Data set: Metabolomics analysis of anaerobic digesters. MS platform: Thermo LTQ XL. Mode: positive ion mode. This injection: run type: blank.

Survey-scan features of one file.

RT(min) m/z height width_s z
21.92 164.083 6.5e3 9 -
21.94 60.044 3.5e5 10 -
21.94 147.097 5.4e3 7 -
21.95 164.079 1.8e4 13 -
21.95 167.110 1.6e4 25 -
21.95 411.322 6.5e3 11 -
21.95 164.148 5.8e3 10 -
21.97 146.094 2.1e4 10 -
21.97 77.071 9.4e3 27 -
21.98 178.125 3.3e4 74 -
21.98 166.114 2.5e4 52 -
21.98 158.154 8.5e3 21 -
21.98 100.112 6.7e3 9 -
21.98 114.892 6.6e3 34 -
21.98 69.044 6.6e3 6 -
21.98 164.599 6.2e3 13 -
22.00 286.107 2.6e4 14 -
22.00 164.088 8.6e3 28 -
22.01 288.117 2.1e4 22 -
22.01 286.098 1.2e4 20 -
22.03 435.250 1.3e4 28 -
22.03 455.348 9.7e3 29 -
22.04 74.096 1.4e5 40 -
22.04 286.130 1.2e4 15 -
22.06 98.975 8.2e3 14 -
22.06 399.999 6.5e3 15 -
22.07 164.118 3.1e4 6 -
22.07 286.121 2.9e4 14 -
22.07 164.049 2.6e4 96 -
22.07 120.966 9.3e3 55 -
22.07 458.350 7.3e3 7 -
22.07 523.302 5.7e3 14 -
22.10 402.047 7.4e3 7 -
22.12 155.154 9.0e3 18 -
22.13 164.129 1.1e4 48 -
22.13 180.978 8.8e3 20 -
22.13 270.093 6.4e3 10 -
22.13 56.049 6.2e3 6 -
22.15 146.093 2.5e4 23 -
22.15 112.895 1.4e4 15 -
22.15 164.132 9.7e3 28 -
22.16 286.120 3.0e4 48 1
22.16 242.087 2.9e4 102 -
22.16 325.073 2.4e4 24 -
22.16 243.287 8.7e3 23 -
22.16 60.044 7.2e3 5 -
22.16 193.142 6.7e3 26 -
22.19 81.988 2.3e4 23 -
22.19 326.067 2.2e4 37 -
22.19 114.091 1.9e4 15 -
22.21 458.347 9.1e3 64 -
22.21 269.100 7.6e3 25 -
22.22 325.073 2.6e4 4 -
22.22 77.004 9.9e3 14 -
22.22 241.049 5.9e3 15 -
22.24 166.106 3.0e5 15 -
22.24 268.098 1.9e4 9 -
22.24 100.112 8.4e3 25 -
22.25 286.106 2.1e4 17 -
22.25 164.141 1.4e4 12 -
22.25 124.087 8.2e3 19 -
22.27 140.001 8.7e4 51 -
22.27 172.152 9.1e3 13 -
22.28 153.090 8.7e3 44 -
22.28 274.273 7.6e3 23 -
22.30 449.216 1.7e4 14 -
22.31 164.106 8.2e4 4 -
22.31 289.113 1.3e4 13 -
22.34 237.944 6.2e3 9 -
22.36 164.103 3.5e4 12 -
22.36 164.100 2.1e4 4 -
22.36 104.107 1.2e4 7 -
22.36 224.128 7.4e3 14 -
22.36 214.084 7.3e3 11 -
22.36 199.001 7.2e3 23 -
22.36 77.004 7.2e3 30 -
22.36 147.093 6.7e3 8 -
22.36 285.974 6.3e3 20 -
22.36 194.668 6.2e3 34 -
22.37 123.091 3.2e5 5 -
22.37 286.107 2.8e4 24 -
22.37 482.403 8.6e3 9 -
22.37 247.209 7.7e3 9 -
22.39 164.128 1.2e4 11 -
22.40 81.044 8.3e3 24 -
22.40 479.276 7.2e3 22 -
22.40 164.135 6.7e3 19 -
22.42 325.072 2.4e4 4 -
22.42 61.047 7.2e3 7 -
22.42 256.939 5.4e3 8 -
22.42 109.076 5.3e3 12 -
22.43 77.071 8.7e3 27 -
22.45 79.989 3.2e5 5 -
22.45 164.104 5.1e4 29 -
22.45 164.140 2.4e4 5 -
22.45 286.102 1.0e4 17 -
22.45 164.086 8.4e3 14 -
22.45 141.005 5.7e3 7 -
22.46 114.091 1.8e4 13 -
22.46 330.336 7.7e3 13 -
22.46 98.975 5.9e3 7 -
22.48 123.091 3.3e5 10 -
22.48 262.201 6.2e3 10 -
22.48 59.053 6.1e3 11 -
22.49 182.031 7.7e3 30 -
22.49 435.250 6.9e3 33 -
22.49 316.985 6.4e3 9 -
22.51 164.103 4.1e4 14 -
22.51 325.073 2.9e4 7 -
22.51 146.094 2.9e4 10 -
22.51 268.097 2.6e4 7 -
22.51 164.140 2.5e4 14 -
22.51 117.114 1.2e4 8 -
22.51 286.126 1.1e4 18 -
22.51 83.060 9.0e3 31 -
22.51 214.084 8.7e3 8 -
22.51 151.096 8.2e3 31 -
22.51 158.154 7.8e3 12 -
22.51 130.058 7.6e3 35 -
22.51 502.373 7.5e3 23 -
22.51 402.047 7.4e3 4 -
22.51 60.057 7.2e3 11 -
22.51 222.163 6.7e3 16 -
22.51 411.322 6.3e3 10 -
22.51 286.044 5.6e3 14 -
22.52 482.404 7.5e3 4 -
22.52 147.097 5.9e3 7 -
22.54 95.060 6.6e3 6 -
22.55 158.012 1.2e4 11 -
22.55 269.102 5.7e3 14 -
22.57 74.096 1.5e5 25 -
22.58 60.044 3.1e5 8 -
22.58 166.106 3.0e5 67 -
22.58 192.141 6.1e4 5 -
22.58 164.098 1.9e4 30 -
22.58 164.098 1.8e4 14 -
22.58 147.093 6.4e3 14 -
22.58 346.163 5.7e3 17 -
22.60 112.895 1.7e4 22 -
22.60 164.354 5.4e3 12 -
22.61 330.336 6.3e3 11 -
22.63 192.141 5.7e4 66 -
22.63 222.152 8.4e3 75 -
22.64 247.209 9.7e3 12 -
22.64 164.087 9.2e3 7 -
22.64 406.202 9.0e3 47 -
22.64 194.117 8.4e3 18 -
22.66 60.044 3.4e5 8 -
22.66 98.975 9.2e3 5 -
22.66 199.188 6.3e3 8 -
22.67 123.091 3.2e5 12 1
22.67 130.159 2.4e5 24 -
22.67 158.997 1.4e4 7 -
22.67 164.129 8.5e3 20 -
22.67 172.152 8.0e3 22 -
22.67 411.321 7.0e3 20 -
22.69 553.208 7.7e3 8 -
22.70 164.106 9.7e4 9 -
22.70 345.170 9.0e3 21 -
22.70 214.083 6.6e3 15 -
22.70 482.405 5.7e3 7 -
22.72 158.154 8.6e3 13 -
22.73 164.134 1.1e4 7 -
22.73 378.322 7.9e3 14 -
22.73 61.047 5.3e3 16 -
22.78 455.349 8.0e3 6 -
22.78 109.076 5.4e3 9 -
22.79 60.044 3.5e5 6 -
22.79 288.117 1.3e4 36 -
22.79 394.352 7.3e3 7 -
22.81 286.108 3.0e4 7 -
22.81 286.121 2.7e4 46 -
22.81 164.171 2.6e4 95 -
22.81 146.093 2.6e4 6 -
22.81 286.106 2.2e4 13 -
22.81 199.180 1.3e4 39 -
22.81 256.964 8.7e3 5 -
22.81 77.004 6.3e3 13 -
22.82 117.113 1.8e4 9 -
22.82 399.999 9.8e3 25 -
22.82 82.052 6.5e3 12 -
22.84 123.091 2.6e5 5 -
22.85 131.162 9.8e3 8 -
22.85 289.114 9.5e3 7 -
22.88 123.091 3.0e5 6 -
22.88 330.337 7.7e3 6 -
22.88 100.112 6.9e3 32 -
22.88 267.172 6.2e3 7 -
22.90 170.129 1.8e4 8 -
22.90 391.284 1.4e4 5 -
22.90 166.116 1.2e4 23 -
22.90 243.287 9.4e3 26 -
22.90 163.968 7.0e3 19 -
22.91 79.029 6.2e3 14 -
22.93 384.082 7.8e3 30 -
22.93 95.060 7.4e3 20 -
22.93 114.892 6.6e3 19 -
22.93 286.126 6.0e3 6 -
22.96 263.178 8.8e3 29 -
22.96 194.117 7.0e3 27 -
22.96 56.049 5.7e3 15 -
22.96 526.430 5.5e3 6 -
22.97 553.208 8.0e3 16 -
22.97 182.031 6.3e3 12 -
22.99 59.073 5.8e3 24 -
23.00 123.091 2.7e5 7 -
23.00 286.108 2.0e4 6 -
23.00 204.141 1.4e4 35 -
23.00 330.337 8.7e3 8 -
23.00 95.024 7.3e3 20 -
23.00 164.084 6.3e3 9 -
23.02 146.094 2.2e4 8 -
23.02 59.059 1.8e4 4 -
23.02 274.274 8.2e3 16 -
23.02 151.096 6.7e3 17 -
23.02 147.097 5.3e3 14 -
23.04 130.159 2.0e5 4 -
23.04 164.079 2.4e4 15 -
23.04 326.068 2.1e4 42 -
23.04 218.033 1.3e4 7 -
23.05 60.044 3.5e5 4 -
23.07 81.044 8.5e3 25 -
23.07 345.169 7.8e3 12 -
23.07 77.004 7.8e3 23 -
23.07 406.202 7.7e3 25 -
23.08 88.075 1.2e5 43 -
23.08 112.895 1.5e4 14 -
23.08 398.003 1.3e4 10 -
23.08 164.089 1.1e4 25 -
23.08 172.152 5.7e3 5 -
23.10 123.091 3.0e5 34 -
23.10 130.159 2.3e5 39 -
23.10 164.117 2.7e4 9 -
23.11 414.321 1.2e4 24 -
23.13 60.044 3.3e5 10 -
23.13 345.170 1.2e4 6 -
23.14 325.073 2.5e4 37 -
23.14 165.107 2.1e4 44 -
23.14 289.113 1.1e4 10 -
23.14 195.087 8.4e3 6 -
23.17 124.087 7.2e3 10 -
23.17 222.163 7.0e3 28 -
23.17 435.251 6.7e3 23 -
23.17 111.066 6.6e3 6 -
23.17 164.133 6.3e3 12 -
23.19 118.086 8.3e4 49 -
23.19 214.084 6.6e3 32 -
23.19 165.117 6.1e3 15 -
23.20 193.143 6.5e3 11 -
23.20 218.033 6.4e3 12 -
23.22 164.079 2.0e4 15 -
23.22 83.060 8.6e3 15 -
23.22 204.995 7.9e3 13 -
23.22 330.336 7.6e3 7 -
23.23 164.115 4.0e4 18 -
23.23 325.073 2.2e4 8 -
23.23 81.988 2.1e4 35 -
23.23 164.140 2.0e4 8 -
23.23 455.347 1.1e4 28 -
23.23 479.277 8.8e3 26 -
23.23 77.071 7.8e3 24 -
23.23 224.128 7.0e3 35 -
23.23 183.047 6.7e3 8 -
23.25 164.101 2.2e4 7 -
23.25 112.895 1.5e4 19 -
23.25 60.057 7.3e3 18 -
23.25 79.029 6.4e3 9 -
23.25 80.993 5.5e3 13 -
23.28 288.117 1.2e4 24 -
23.29 88.075 1.3e5 10 -
23.29 164.106 1.0e5 11 -
23.31 268.098 2.0e4 16 -
23.31 146.099 1.9e4 5 -
23.32 286.122 1.7e4 18 -
23.32 164.126 1.3e4 13 -
23.32 345.170 9.8e3 15 -
23.34 101.071 5.5e4 210 -
23.34 286.107 1.7e4 11 -
23.34 112.896 1.3e4 4 -
23.34 151.096 8.2e3 9 -
23.35 170.128 2.2e4 34 -
23.35 66.150 7.0e3 57 -
23.37 193.143 7.0e3 27 -
23.38 325.073 2.7e4 5 -
23.38 346.163 9.4e3 16 -
23.40 118.086 9.3e4 13 -
23.40 64.015 7.3e4 79 -
23.40 146.094 2.0e4 14 -
23.40 164.095 1.3e4 6 -
23.40 83.060 7.6e3 15 -
23.40 526.430 6.1e3 8 -
23.41 60.044 3.5e5 6 -
23.41 274.274 1.0e4 12 -
23.41 164.084 6.3e3 15 -
23.43 114.091 1.7e4 100 -
23.43 212.086 1.7e4 11 -
23.43 286.098 8.7e3 9 -
23.43 281.189 6.6e3 22 -
23.44 268.096 3.0e4 5 -
23.47 117.113 2.6e4 35 -
23.47 146.094 1.5e4 10 -
23.47 502.373 7.2e3 25 -
23.47 247.210 6.3e3 7 -
23.49 88.075 1.4e5 7 -
23.49 176.139 3.2e4 87 -
23.50 81.044 1.1e4 15 -
23.50 269.101 8.1e3 10 -
23.52 79.989 3.4e5 6 -
23.52 146.099 1.5e4 5 -
23.52 378.321 7.8e3 25 -
23.53 268.099 1.7e4 11 -
23.53 163.968 8.3e3 40 -
23.53 114.892 7.6e3 49 -
23.55 79.989 3.1e5 5 1
23.55 166.106 2.0e5 4 -
23.55 345.170 1.3e4 7 -
23.55 124.086 1.0e4 35 -
23.56 60.044 3.3e5 6 -
23.58 155.087 7.8e3 26 -
23.58 611.172 6.6e3 10 -
23.59 164.106 7.7e4 9 -
23.59 164.102 3.8e4 5 -
23.59 104.107 7.2e3 24 -
23.59 95.060 6.1e3 10 -
23.59 56.049 5.6e3 9 -
23.61 302.305 1.0e4 59 -
23.61 77.004 8.7e3 24 -
23.61 346.163 7.7e3 16 -
23.61 193.143 6.9e3 7 -
23.61 143.081 6.6e3 9 -
23.62 164.121 1.7e4 6 -
23.62 222.152 6.2e3 11 -
23.64 325.072 2.0e4 5 -
23.64 286.107 1.8e4 17 -
23.66 123.091 1.9e5 29 -
23.66 199.188 5.6e3 19 -
23.67 140.001 4.5e4 47 -
23.67 95.023 6.4e3 16 -
23.69 199.180 9.2e3 25 -
23.69 195.087 6.7e3 7 -
23.69 67.029 6.2e3 12 -
23.69 111.066 6.1e3 15 -
23.72 263.178 5.6e3 10 -
23.73 288.117 1.5e4 20 -
23.73 274.274 7.2e3 19 -
23.73 164.084 5.5e3 15 -
23.75 164.140 1.6e4 5 -
23.75 195.122 7.2e3 16 -
23.76 79.989 3.5e5 7 -
23.76 81.988 1.7e4 5 -
23.76 345.170 1.5e4 16 -
23.76 267.172 7.4e3 33 -
23.78 130.159 1.6e5 7 -
23.78 81.044 1.0e4 21 -
23.79 165.109 3.5e5 8 -
23.79 112.895 2.1e4 24 -
23.79 286.122 1.3e4 7 -
23.79 172.152 8.7e3 20 -
23.79 382.028 5.7e3 8 -
23.82 164.113 6.8e4 15 1
23.82 164.106 6.1e4 6 -
23.82 330.337 5.4e3 5 -
23.85 79.989 3.2e5 4 -
23.85 89.071 6.3e3 12 -
23.87 164.140 1.7e4 10 -
23.87 164.079 1.7e4 20 -
23.87 146.099 1.2e4 28 -
23.87 59.053 5.6e3 13 -
23.88 60.044 2.8e5 7 -
23.88 100.112 6.8e3 9 -
23.90 88.075 1.6e5 15 -
23.90 77.071 8.2e3 13 -
23.90 247.210 5.5e3 15 -
23.91 325.073 2.1e4 13 -
23.93 163.968 5.3e3 12 -
23.94 79.989 3.5e5 10 -
23.94 268.097 1.5e4 26 1
23.97 146.094 2.2e4 6 -
23.97 288.119 8.5e3 16 -
23.97 104.992 6.7e3 7 -
24.00 222.163 6.9e3 24 -
24.00 274.273 6.9e3 11 -
24.00 370.331 6.1e3 10 -
24.02 165.109 3.0e5 11 -
24.02 178.125 1.9e4 18 -
24.02 60.057 8.6e3 6 -
24.02 610.177 7.0e3 27 -
24.04 130.159 1.7e5 18 -
24.04 286.121 2.2e4 11 -
24.04 286.108 1.6e4 15 -
24.04 79.029 6.1e3 17 -
24.05 60.044 3.4e5 5 -
24.05 88.075 1.8e5 7 -
24.05 326.069 1.0e4 5 -
24.05 83.060 7.9e3 18 -
24.05 158.996 5.3e3 6 -
24.10 165.109 2.7e5 9 -
24.10 325.072 1.5e4 5 -
24.11 146.094 1.6e4 7 -
24.13 131.081 5.5e3 8 -
